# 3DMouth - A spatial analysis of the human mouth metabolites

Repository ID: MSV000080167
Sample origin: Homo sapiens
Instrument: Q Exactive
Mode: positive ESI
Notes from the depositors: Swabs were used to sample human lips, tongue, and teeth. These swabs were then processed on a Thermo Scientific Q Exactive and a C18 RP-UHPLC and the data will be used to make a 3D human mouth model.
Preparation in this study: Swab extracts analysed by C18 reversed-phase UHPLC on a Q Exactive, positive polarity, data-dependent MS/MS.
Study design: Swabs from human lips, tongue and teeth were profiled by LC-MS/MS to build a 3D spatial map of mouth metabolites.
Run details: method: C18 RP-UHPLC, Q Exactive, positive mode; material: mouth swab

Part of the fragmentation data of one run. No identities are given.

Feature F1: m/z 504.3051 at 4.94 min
87.0444 / 2
89.0601 / 2
95.0163 / 3
103.0756 / 100
104.0789 / 6
109.0318 / 2
115.0755 / 3
121.0316 / 1
135.0470 / 3
147.0470 / 6
147.1013 / 28
148.1047 / 2
159.1014 / 3
163.0600 / 2
167.0551 / 2
169.0344 / 1
179.0731 / 2
181.0707 / 7
191.0729 / 5
191.1272 / 1
193.0709 / 2
207.0864 / 12
208.0875 / 2
235.0992 / 2
251.1124 / 10
252.1139 / 2
263.1125 / 3
295.1382 / 2

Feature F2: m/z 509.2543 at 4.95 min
257.1350 / 1
301.1613 / 3
509.2567 / 100

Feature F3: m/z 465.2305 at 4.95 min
111.0441 / 1
129.0548 / 1
155.0700 / 2
173.0807 / 1
184.0732 / 1
187.0962 / 1
213.1096 / 1
217.1067 / 1
257.1353 / 4
258.1390 / 1
375.1798 / 1
465.2304 / 100

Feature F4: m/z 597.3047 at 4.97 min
103.0768 / 1
155.0700 / 1
173.0809 / 1
345.1886 / 1
389.2139 / 2
597.3089 / 100

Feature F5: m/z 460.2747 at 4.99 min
87.0445 / 1
89.0602 / 1
95.0163 / 2
103.0756 / 100
104.0789 / 6
109.0317 / 3
115.0754 / 1
121.0316 / 1
135.0471 / 6
147.0470 / 6
147.1014 / 40
148.1047 / 3
159.1014 / 3
163.0602 / 3
165.0577 / 1
167.0552 / 2
179.0730 / 1
181.0709 / 7
182.0715 / 1
191.0728 / 2
191.1271 / 1
207.0864 / 19
208.0874 / 4
235.0989 / 2
251.1124 / 6
252.1136 / 1
263.1125 / 4
295.1383 / 2

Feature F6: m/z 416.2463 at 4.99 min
83.0504 / 1
95.0162 / 2
103.0756 / 100
104.0789 / 6
109.0318 / 3
111.0442 / 3
121.0317 / 1
129.0545 / 2
135.0471 / 4
147.0471 / 4
147.1014 / 21
148.1046 / 2
155.0701 / 12
163.0604 / 1
167.0553 / 2
173.0809 / 3
179.0732 / 5
181.0707 / 4
191.1277 / 2
201.1118 / 1
207.0864 / 5
217.1066 / 2
251.1124 / 8
252.1141 / 2
309.1725 / 3

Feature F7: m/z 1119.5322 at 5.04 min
83.0496 / 7
111.0442 / 18
127.0754 / 3
129.0545 / 6
149.0708 / 11
155.0701 / 100
156.0733 / 8
173.0806 / 28
175.0501 / 5
175.0870 / 4
193.0969 / 18
199.0962 / 3
213.1019 / 7
217.1067 / 31
218.1102 / 3
231.1125 / 7
241.0967 / 4
259.1073 / 30
260.1107 / 5
261.1329 / 9
303.1331 / 7
365.1700 / 16
389.1799 / 6
433.2061 / 15
581.2695 / 6
649.3062 / 8
650.3090 / 3
865.4048 / 5

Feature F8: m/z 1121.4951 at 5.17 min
155.0700 / 3
156.0753 / 1
173.0833 / 1
217.1095 / 1
473.2004 / 1
543.2531 / 1
601.2584 / 1
671.3078 / 1
689.2941 / 2
759.3510 / 1
817.3655 / 1
887.4059 / 1
905.4145 / 1
993.4659 / 1
1121.4967 / 100

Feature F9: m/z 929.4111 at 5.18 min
83.0496 / 6
89.0601 / 3
107.0705 / 4
111.0442 / 17
127.0753 / 4
129.0545 / 5
155.0700 / 100
156.0733 / 8
173.0807 / 31
174.0839 / 2
175.0501 / 2
199.0962 / 3
201.0655 / 2
217.1067 / 38
218.1100 / 4
219.0760 / 41
220.0792 / 5
261.1328 / 7
263.1022 / 5
281.1126 / 6
325.1387 / 5
389.1799 / 7
433.2061 / 16
434.2096 / 4
435.1735 / 5
649.3055 / 7
650.3081 / 3
929.4112 / 4

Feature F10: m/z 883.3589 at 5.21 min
83.0497 / 2
101.0599 / 1
111.0442 / 4
127.0753 / 1
129.0546 / 2
155.0701 / 28
156.0735 / 2
173.0807 / 11
199.0959 / 1
217.1067 / 11
218.1100 / 1
219.0763 / 3
261.1333 / 2
345.1547 / 1
389.1796 / 3
405.1642 / 1
431.1430 / 1
433.2057 / 5
434.2084 / 1
561.2509 / 1
605.2787 / 1
649.3109 / 2
709.3144 / 2
710.3219 / 1
717.2840 / 2
735.2930 / 2
736.3011 / 1
883.3565 / 100

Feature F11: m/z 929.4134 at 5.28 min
83.0496 / 8
89.0611 / 3
101.0611 / 4
107.0718 / 3
111.0455 / 14
114.0917 / 4
127.0756 / 4
129.0547 / 8
155.0701 / 100
156.0757 / 9
158.1176 / 6
173.0807 / 31
199.0991 / 3
217.1067 / 39
218.1101 / 5
219.0762 / 38
220.0795 / 5
261.1328 / 8
263.1070 / 4
281.1124 / 6
325.1381 / 5
389.1803 / 7
433.2062 / 18
434.2107 / 3
435.1752 / 6
649.3046 / 9
650.3209 / 3
929.4096 / 7

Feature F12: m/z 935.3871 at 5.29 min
83.0505 / 1
84.0819 / 1
86.0977 / 1
103.0763 / 2
106.1227 / 1
114.0927 / 3
149.0723 / 1
155.0723 / 5
158.1194 / 5
173.0833 / 3
193.0984 / 1
217.1103 / 3
230.8978 / 1
251.0818 / 1
268.9799 / 1
273.0652 / 1
289.0395 / 1
289.2112 / 4
361.1228 / 1
599.9420 / 1
863.3400 / 4
935.3866 / 100
